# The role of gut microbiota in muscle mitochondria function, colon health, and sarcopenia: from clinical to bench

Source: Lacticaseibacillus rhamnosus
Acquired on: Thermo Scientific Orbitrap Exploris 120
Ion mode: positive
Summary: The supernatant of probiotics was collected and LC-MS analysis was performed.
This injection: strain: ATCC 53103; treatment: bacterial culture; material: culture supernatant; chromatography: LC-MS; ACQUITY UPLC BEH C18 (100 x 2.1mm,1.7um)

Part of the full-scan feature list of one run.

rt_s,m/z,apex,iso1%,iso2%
157,714.4,5.4e5,-,-
157,355.2,5.3e5,-,-
157,830.5,5.3e5,52,-
157,459.3,4.8e5,-,-
158,251.1,1.5e6,-,-
158,628.9,6.4e5,-,-
158,748.1,6.0e5,-,-
158,207.1,5.1e5,-,-
158,273.2,4.8e5,-,-
158,95.1,2.4e6,-,-
158,704.1,2.1e6,-,-
158,718.8,9.9e5,-,-
158,279.1,8.1e5,-,-
158,172.1,7.8e5,-,-
158,713.4,5.4e5,-,-
159,112.1,7.6e6,-,-
159,232.2,5.8e6,-,-
159,314.2,3.7e6,15,-
159,242.1,1.6e6,-,-
159,324.2,1.3e6,-,-
159,733.4,8.3e5,-,-
159,733.1,7.3e5,-,-
159,466.2,7.1e5,-,-
160,319.1,4.5e6,16,-
160,589.2,4.4e6,25,-
160,567.2,3.0e6,25,-
160,146.1,2.7e6,-,-
160,297.2,2.5e6,-,-
160,159.1,1.9e6,-,-
160,335.1,1.6e6,-,-
160,488.2,9.5e5,-,-
160,413.2,9.0e5,-,-
160,170.1,8.9e5,-,-
160,409.2,7.8e5,-,-
160,719.4,5.0e5,-,-
160,605.1,4.6e5,-,-
160,496.3,6.4e6,24,-
160,175.1,4.6e6,-,-
160,518.3,2.6e6,-,-
160,322.1,2.5e6,-,-
